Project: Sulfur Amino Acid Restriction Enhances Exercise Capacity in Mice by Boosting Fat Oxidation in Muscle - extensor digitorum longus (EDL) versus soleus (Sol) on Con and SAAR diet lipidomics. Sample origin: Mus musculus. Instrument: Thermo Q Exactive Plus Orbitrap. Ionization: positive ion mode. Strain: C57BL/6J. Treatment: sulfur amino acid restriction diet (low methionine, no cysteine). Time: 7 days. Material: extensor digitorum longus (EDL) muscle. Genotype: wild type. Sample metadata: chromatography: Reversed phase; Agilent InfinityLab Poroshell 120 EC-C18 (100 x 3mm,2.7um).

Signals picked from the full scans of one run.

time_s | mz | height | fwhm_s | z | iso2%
1084 | 263.237 | 8.5e4 | 14 | - | -
1084 | 502.411 | 7.2e4 | 14 | - | -
1085 | 767.583 | 7.9e4 | 13 | - | -
1086 | 726.708 | 8.0e4 | 21 | - | -
1086 | 920.928 | 6.8e4 | 8 | - | -
1088 | 584.561 | 2.1e5 | 14 | - | -
1088 | 534.364 | 9.7e4 | 62 | - | -
1088 | 792.553 | 9.4e4 | 119 | - | -
1088 | 751.412 | 8.5e4 | 60 | - | -
1088 | 678.254 | 7.6e4 | 8 | - | -
1088 | 450.357 | 6.8e4 | 13 | - | -
1089 | 752.075 | 6.2e4 | 10 | - | -
1091 | 609.581 | 1.2e5 | 10 | - | -
1091 | 626.608 | 9.7e4 | 7 | - | -
1091 | 664.644 | 9.2e4 | 18 | - | -
1091 | 399.358 | 8.7e4 | 164 | - | -
1092 | 710.628 | 2.3e5 | 13 | 1 | -
1092 | 940.880 | 1.2e5 | 8 | - | -
1092 | 407.163 | 7.9e4 | 28 | - | -
1092 | 450.306 | 7.9e4 | 55 | - | -
1092 | 441.188 | 7.0e4 | 10 | - | -
1092 | 596.509 | 6.9e4 | 14 | - | -
1092 | 640.536 | 6.9e4 | 7 | - | -
1093 | 445.223 | 1.6e5 | 156 | - | -
1093 | 576.374 | 8.5e4 | 29 | - | -
1093 | 641.598 | 8.4e4 | 24 | - | -
1093 | 585.241 | 8.0e4 | 22 | - | -
1093 | 327.201 | 7.8e4 | 32 | - | -
1093 | 564.374 | 7.6e4 | 13 | - | -
1093 | 729.706 | 7.1e4 | 11 | - | -
1095 | 404.264 | 8.7e4 | 14 | - | -
1095 | 719.621 | 8.5e4 | 27 | - | -
1095 | 578.390 | 8.1e4 | 27 | - | -
1096 | 736.645 | 2.3e5 | 11 | 1 | -
1096 | 550.359 | 1.3e5 | 28 | - | -
1096 | 804.718 | 7.8e4 | 11 | - | -
1096 | 620.519 | 7.6e4 | 10 | - | -
1098 | 812.706 | 8.7e4 | 84 | - | -
1098 | 311.313 | 8.6e4 | 27 | - | -
1098 | 671.342 | 8.4e4 | 17 | - | -
